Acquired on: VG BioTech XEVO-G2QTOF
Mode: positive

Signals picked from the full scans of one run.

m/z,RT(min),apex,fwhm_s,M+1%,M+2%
520.330,9.41,2.2e2,3,-,-
624.271,9.41,1.5e2,2,-,-
277.219,9.41,1.4e2,3,-,-
156.987,9.44,1.7e2,4,-,-
176.088,9.44,2.1e2,3,-,-
235.167,9.44,1.8e2,3,-,-
261.223,9.44,1.4e2,4,-,-
91.504,9.44,2.3e2,3,-,-
314.273,9.44,1.3e2,1,-,-
223.986,9.45,3.1e2,5,-,-
331.291,9.45,2.3e2,4,-,-
284.913,9.45,1.9e2,5,-,-
110.020,9.45,1.6e2,7,-,-
356.151,9.46,2.0e2,1,-,-
182.959,9.46,1.3e2,7,-,-
281.245,9.46,2.2e2,4,-,-
178.990,9.46,2.2e2,1,-,-
158.962,9.46,1.6e2,2,-,-
112.518,9.47,3.3e2,6,-,-
255.236,9.47,2.4e2,1,-,-
331.280,9.47,2.1e2,2,-,-
130.049,9.47,1.6e2,2,-,-
148.059,9.47,1.4e2,2,-,-
281.248,9.47,2.2e2,2,-,-
139.987,9.48,5.4e2,19,-,-
331.285,9.48,2.1e2,3,-,-
140.996,9.48,1.7e2,4,-,-
213.185,9.48,1.3e2,3,-,-
255.229,9.49,2.8e2,3,-,-
143.959,9.49,1.4e2,1,-,-
135.080,9.49,1.6e2,7,-,-
297.239,9.49,1.4e2,1,-,-
163.040,9.50,2.2e2,3,-,-
156.990,9.50,2.2e2,3,-,-
195.992,9.50,1.7e2,2,-,-
176.093,9.50,1.6e2,3,-,-
186.983,9.50,2.1e2,2,-,-
284.907,9.50,1.4e2,2,-,-
131.529,9.50,1.9e2,2,-,-
224.162,9.51,5.0e2,7,-,-
281.244,9.52,2.2e2,5,-,-
141.986,9.52,2.0e2,3,-,-
163.037,9.52,2.6e2,3,-,-
200.125,9.52,1.4e2,2,-,-
190.956,9.52,2.3e2,1,-,-
158.962,9.52,2.2e2,3,-,-
188.956,9.52,2.0e2,6,-,-
279.229,9.53,4.0e2,4,-,-
176.090,9.53,2.2e2,2,-,-
169.088,9.53,3.3e2,1,-,-
169.083,9.54,1.7e2,2,-,-
106.085,9.54,1.6e2,3,-,-
128.107,9.55,1.8e2,10,-,-
329.260,9.55,1.4e2,2,-,-
182.960,9.55,1.3e2,4,-,-
329.273,9.55,2.3e2,2,-,-
223.985,9.55,2.1e2,2,-,-
156.989,9.55,1.9e2,6,-,-
135.078,9.55,1.8e2,5,-,-
186.982,9.56,3.6e2,5,-,-
148.060,9.56,1.4e2,6,-,-
130.050,9.56,2.0e2,1,-,-
158.003,9.57,1.5e2,7,-,-
237.221,9.57,1.6e2,4,-,-
131.532,9.58,2.2e2,3,-,-
279.225,9.58,2.0e2,3,-,-
110.021,9.58,1.4e2,1,-,-
354.409,9.59,6.9e2,3,27,-
141.982,9.59,2.7e2,6,-,-
140.997,9.59,1.4e2,3,-,-
186.978,9.61,4.4e2,6,-,-
140.993,9.61,2.9e2,3,-,-
147.931,9.62,1.7e2,7,-,-
143.956,9.62,1.3e2,3,-,-
128.108,9.62,1.9e2,2,-,-
158.985,9.62,1.5e2,4,-,-
130.007,9.62,1.3e2,3,-,-
163.042,9.62,1.8e2,7,-,-
110.018,9.63,1.9e2,2,-,-
255.232,9.63,3.5e2,5,-,-
190.955,9.63,1.5e2,3,-,-
195.993,9.63,1.4e2,3,-,-
224.166,9.64,3.7e2,1,-,-
281.250,9.64,1.9e2,6,-,-
158.960,9.64,1.7e2,3,-,-
496.341,9.65,2.4e2,1,-,-
223.989,9.65,2.7e2,2,-,-
158.965,9.65,1.4e2,1,-,-
224.162,9.66,3.1e2,2,-,-
255.227,9.66,2.6e2,3,-,-
147.077,9.66,1.4e2,3,-,-
106.088,9.66,1.3e2,3,-,-
121.064,9.66,1.3e2,3,-,-
188.959,9.67,1.9e2,2,-,-
284.908,9.67,1.5e2,2,-,-
158.001,9.67,1.4e2,4,-,-
113.016,9.67,3.3e2,2,-,-
171.150,9.68,1.5e2,2,-,-
482.331,9.69,2.4e2,4,-,-
437.266,9.69,1.9e2,2,-,-
140.993,9.69,3.7e2,1,-,-
534.348,9.69,2.0e2,2,-,-
163.034,9.70,2.0e2,4,-,-
128.105,9.70,1.9e2,8,-,-
482.319,9.70,1.7e2,1,36,-
195.992,9.70,1.5e2,4,-,-
171.146,9.71,2.1e2,1,-,-
281.245,9.71,1.8e2,2,-,-
255.234,9.72,2.5e2,3,-,-
281.251,9.72,2.2e2,2,-,-
190.954,9.72,1.7e2,1,-,-
188.964,9.72,1.6e2,1,-,-
90.505,9.72,5.4e2,5,-,-
163.037,9.72,2.8e2,11,-,-
176.091,9.72,1.4e2,3,-,-
188.956,9.73,2.1e2,3,-,-
223.992,9.73,2.1e2,1,-,-
148.059,9.73,1.7e2,1,-,-
295.228,9.73,1.4e2,1,-,-
163.041,9.73,1.4e2,2,-,-
279.234,9.74,1.8e2,2,-,-
169.085,9.74,2.2e2,6,-,-
182.959,9.74,2.0e2,1,-,-
225.167,9.74,1.5e2,1,-,-
195.997,9.75,1.3e2,2,-,-
224.165,9.75,3.8e2,4,-,-
112.520,9.79,3.0e2,4,-,-
131.533,9.79,3.0e2,3,-,-
156.991,9.79,2.5e2,5,-,-
110.019,9.79,2.2e2,2,-,-
99.511,9.79,1.5e2,2,-,-
223.986,9.79,2.8e2,5,-,-
284.911,9.80,1.8e2,5,-,-
128.109,9.80,2.2e2,2,-,-
94.044,9.80,1.8e2,1,-,-
135.082,9.80,1.4e2,5,-,-
224.166,9.81,5.5e2,1,-,-
186.980,9.81,3.0e2,9,-,-
297.241,9.81,1.8e2,2,-,-
91.506,9.81,1.4e2,1,-,-
223.990,9.81,2.2e2,2,-,-
99.510,9.82,1.3e2,1,-,-
176.088,9.82,1.3e2,4,-,-
454.295,9.82,2.0e2,2,-,-
158.961,9.82,1.7e2,6,-,-
148.061,9.82,1.5e2,2,-,-
91.503,9.83,2.6e2,5,-,-
110.022,9.83,1.6e2,3,-,-
284.907,9.83,1.4e2,1,-,-
158.001,9.83,1.3e2,2,-,-
90.506,9.83,4.9e2,7,-,-
454.288,9.83,2.6e2,1,-,-
648.201,9.83,1.8e2,1,-,-
85.076,9.83,1.4e2,2,-,-
199.170,9.83,1.3e2,3,-,-
176.093,9.83,1.9e2,1,-,-
149.928,9.84,1.4e2,5,-,-
135.079,9.84,1.3e2,8,-,-
283.263,9.85,1.8e2,2,-,-
279.229,9.85,1.5e2,4,-,-
147.928,9.85,1.4e2,2,-,-
158.958,9.85,1.3e2,1,-,-
496.342,9.85,5.6e2,4,-,-
113.015,9.85,2.9e2,3,-,-
147.933,9.85,1.3e2,4,-,-
279.233,9.86,2.5e2,3,-,-
496.327,9.86,2.2e2,2,-,-
263.237,9.86,3.5e2,3,-,-
102.128,9.86,1.7e2,2,-,-
110.018,9.86,1.4e2,3,-,-
186.983,9.87,3.0e2,6,-,-
555.292,9.87,2.2e2,3,-,-
355.285,9.87,2.8e2,2,-,-
337.267,9.87,1.7e2,3,-,-
281.242,9.87,1.4e2,2,-,-
523.356,9.88,7.2e2,5,-,-
493.381,9.88,1.7e2,3,-,-
188.957,9.88,2.0e2,10,-,-
431.311,9.89,1.4e2,2,-,-
169.083,9.89,1.7e2,3,-,-
90.500,9.91,2.1e2,4,-,-
412.208,9.91,1.8e2,3,-,-
184.133,9.91,1.3e2,5,-,-
121.064,9.91,1.4e2,5,-,-
255.237,9.92,2.8e2,3,-,-
106.086,9.92,2.1e2,3,-,-
176.089,9.95,1.6e2,5,-,-
111.521,9.95,6.2e2,3,-,-
140.994,9.95,2.8e2,5,-,-
279.233,9.95,1.3e2,3,-,-
484.341,9.96,1.9e2,5,-,-
148.058,9.96,1.5e2,6,-,-
176.093,9.96,1.5e2,6,-,-
255.224,9.96,2.1e2,3,-,-
158.961,9.96,1.5e2,6,-,-
279.229,9.97,2.1e2,7,-,-
130.049,9.97,1.9e2,5,-,-
284.912,9.97,2.2e2,8,-,-
283.269,9.97,1.8e2,2,-,-
147.931,9.97,1.7e2,4,-,-
142.988,9.97,1.5e2,3,-,-
281.248,9.98,2.1e2,1,-,-
141.983,9.98,2.9e2,9,-,-
255.232,9.98,2.3e2,2,-,-
90.508,9.99,5.4e2,1,-,-
148.062,9.99,1.7e2,2,-,-
110.020,9.99,1.7e2,1,-,-
439.287,9.99,2.5e2,2,-,-
149.930,9.99,2.2e2,3,-,-
945.365,10.00,1.9e2,1,-,-
335.196,10.00,1.4e2,2,-,-
522.365,10.01,2.3e2,2,-,-
109.521,10.01,2.1e2,2,-,-
85.076,10.01,1.5e2,4,-,-
223.988,10.02,3.0e2,8,-,-
130.050,10.02,2.9e2,2,-,-
128.105,10.02,1.9e2,6,-,-
190.954,10.02,1.7e2,3,-,-
91.503,10.02,2.8e2,3,-,-
135.080,10.02,2.2e2,6,-,-
115.964,10.02,1.4e2,3,-,-
94.043,10.03,1.6e2,2,-,-
657.219,10.03,5.0e2,3,-,-
484.344,10.04,2.6e2,3,-,-
148.061,10.04,2.1e2,1,-,-
669.251,10.04,3.1e2,1,-,-
689.229,10.04,2.3e2,2,-,-
673.213,10.04,4.4e2,3,-,-
101.071,10.04,1.7e2,4,-,-
673.242,10.05,1.4e2,2,-,-
675.226,10.05,4.0e2,3,-,-
188.957,10.06,2.1e2,4,-,-
151.035,10.06,1.8e2,3,-,-
637.257,10.06,2.4e2,2,-,-
182.959,10.06,2.3e2,8,-,-
255.226,10.06,2.0e2,4,-,-
176.091,10.06,1.7e2,3,-,-
91.506,10.06,1.6e2,3,-,-
284.913,10.07,2.3e2,1,-,-
737.334,10.07,1.6e2,5,-,-
281.245,10.07,2.6e2,3,-,-
139.987,10.08,7.5e2,27,-,-
186.979,10.08,3.7e2,3,-,-
130.051,10.08,2.3e2,4,-,-
369.168,10.08,2.0e2,2,-,-
658.217,10.08,1.8e2,3,-,-
141.982,10.08,2.3e2,1,-,-
142.991,10.08,1.8e2,2,-,-
94.043,10.08,1.5e2,3,-,-
132.530,10.08,1.3e2,2,-,-
591.261,10.08,3.8e2,3,56,-
91.504,10.08,2.2e2,4,-,-
284.266,10.08,1.4e2,3,-,-
186.981,10.09,4.0e2,13,-,-
522.356,10.09,3.2e2,3,-,-
255.231,10.09,2.0e2,6,-,-
147.074,10.09,1.7e2,4,-,-
147.930,10.09,1.7e2,4,-,-
128.108,10.10,1.6e2,4,-,-
160.097,10.10,1.4e2,5,-,-
188.953,10.10,1.4e2,3,-,-
90.505,10.12,7.5e2,9,-,-
140.996,10.12,3.5e2,4,-,-
113.016,10.12,3.5e2,11,-,-
163.041,10.12,2.9e2,4,-,-
131.532,10.12,2.6e2,5,-,-
169.085,10.12,2.5e2,4,-,-
224.163,10.13,5.1e2,9,-,-
188.960,10.13,2.4e2,3,-,-
176.087,10.13,2.0e2,3,-,-
135.079,10.13,1.9e2,5,-,-
946.358,10.13,1.3e2,3,-,-
158.961,10.14,1.5e2,3,-,-
176.091,10.14,1.5e2,2,-,-
156.989,10.14,2.2e2,7,-,-
195.992,10.14,2.1e2,4,-,-
90.500,10.14,1.4e2,4,-,-
638.278,10.14,1.7e2,2,-,-
381.072,10.14,1.7e2,2,-,-
639.280,10.15,1.9e2,3,-,-
200.126,10.15,1.6e2,1,-,-
703.226,10.15,3.5e2,2,56,-
283.261,10.16,3.6e2,7,-,-
94.042,10.16,1.8e2,3,-,-
683.270,10.16,1.6e2,3,-,-
279.230,10.16,2.1e2,6,-,-
85.075,10.16,1.6e2,5,-,-
719.211,10.16,1.4e2,3,-,-
703.216,10.17,3.6e2,3,-,-
140.994,10.17,2.6e2,1,-,-
240.156,10.17,1.3e2,2,-,-
128.104,10.17,2.0e2,3,-,-
182.957,10.17,1.8e2,3,-,-
148.059,10.18,2.5e2,1,-,-
684.284,10.18,1.5e2,1,-,-
223.986,10.19,3.2e2,2,-,-
704.223,10.19,2.6e2,2,46,-
703.237,10.19,2.5e2,2,-,-
147.928,10.19,1.4e2,3,-,-
94.045,10.20,1.8e2,2,-,-
267.266,10.20,1.3e2,2,-,-
224.167,10.20,4.0e2,4,-,-
188.957,10.20,2.4e2,4,-,-
284.911,10.20,2.1e2,2,-,-
149.025,10.20,1.9e2,3,-,-
188.959,10.21,1.7e2,3,-,-
156.985,10.22,2.2e2,1,-,-
135.079,10.22,1.9e2,7,-,-
190.954,10.22,1.5e2,2,-,-
112.518,10.22,3.6e2,8,-,-
182.962,10.22,1.9e2,1,-,-
141.980,10.23,2.8e2,3,-,-
110.020,10.23,2.6e2,2,-,-
156.994,10.23,1.7e2,3,-,-
130.048,10.24,2.3e2,3,-,-
149.928,10.24,2.0e2,3,-,-
109.520,10.24,1.8e2,3,-,-
186.982,10.24,3.4e2,3,-,-
147.932,10.24,2.2e2,4,-,-
169.085,10.24,2.1e2,5,-,-
121.064,10.24,1.3e2,6,-,-
128.105,10.24,2.2e2,5,-,-
284.909,10.24,2.0e2,1,-,-
944.363,10.24,1.9e2,1,-,-
147.928,10.24,1.7e2,1,-,-
148.057,10.24,1.6e2,1,-,-
176.087,10.24,1.5e2,1,-,-
279.228,10.25,2.4e2,2,-,-
130.046,10.25,1.8e2,5,-,-
195.990,10.25,2.0e2,2,-,-
281.246,10.25,2.0e2,5,-,-
944.392,10.25,1.7e2,2,-,-
94.044,10.25,1.5e2,5,-,-
142.988,10.26,1.7e2,2,-,-
102.125,10.26,1.4e2,3,-,-
112.520,10.26,3.2e2,4,-,-
509.389,10.26,1.6e2,6,-,-
190.956,10.26,1.6e2,6,-,-
158.961,10.26,1.5e2,2,-,-
130.051,10.27,3.0e2,4,-,-
160.095,10.27,1.4e2,2,-,-
184.988,10.28,6.1e2,3,-,-
91.504,10.28,2.9e2,11,-,-
591.256,10.30,2.0e2,2,46,-
151.035,10.30,1.9e2,6,-,-
268.080,10.30,1.8e2,2,-,-
140.996,10.31,2.7e2,4,-,-
182.963,10.31,1.5e2,5,-,-
148.062,10.31,2.1e2,4,-,-
224.164,10.32,5.6e2,11,-,-
333.240,10.32,1.8e2,2,-,-
149.025,10.32,1.5e2,1,-,-
186.979,10.32,3.3e2,7,-,-
283.263,10.33,7.6e2,8,-,-
163.038,10.33,3.2e2,2,-,-
121.065,10.33,1.3e2,4,-,-
182.958,10.33,2.5e2,1,-,-
131.535,10.33,2.4e2,2,-,-
85.075,10.34,1.4e2,7,-,-
140.992,10.34,2.0e2,2,-,-
281.250,10.35,2.0e2,3,-,-
147.932,10.35,1.8e2,2,-,-
223.987,10.35,3.1e2,4,-,-
255.230,10.36,2.0e2,2,-,-
149.021,10.36,1.4e2,1,-,-
169.087,10.36,2.6e2,3,-,-
135.081,10.36,2.1e2,3,-,-
624.276,10.36,1.8e2,1,-,-
153.127,10.36,1.5e2,1,-,-
178.989,10.36,1.4e2,4,-,-
132.530,10.36,1.3e2,6,-,-
90.507,10.37,4.2e2,4,-,-
186.981,10.37,3.0e2,3,-,-
622.255,10.37,2.4e2,2,-,-
156.991,10.37,1.8e2,8,-,-
188.959,10.37,2.2e2,3,-,-
149.932,10.37,1.8e2,2,-,-
141.982,10.38,3.2e2,2,-,-
381.080,10.38,1.9e2,2,-,-
112.519,10.39,3.3e2,7,-,-
182.962,10.39,2.7e2,4,-,-
90.504,10.39,6.1e2,3,-,-
710.320,10.40,2.3e2,2,-,-
608.287,10.40,1.6e2,3,-,-
273.134,10.40,1.4e2,2,-,-
128.107,10.40,2.1e2,2,-,-
176.091,10.41,1.9e2,3,-,-
104.106,10.41,1.3e2,2,-,-
182.958,10.41,1.7e2,1,-,-
128.104,10.41,1.4e2,4,-,-
591.264,10.42,5.7e2,2,28,-
637.268,10.42,3.2e2,3,35,-
148.057,10.42,2.1e2,3,-,-
135.077,10.42,1.5e2,2,-,-
710.309,10.42,1.6e2,2,-,-
190.958,10.43,2.6e2,2,-,-
140.996,10.43,2.5e2,2,-,-
148.060,10.43,1.8e2,3,-,-
85.075,10.43,1.3e2,2,-,-
94.045,10.43,2.4e2,2,-,-
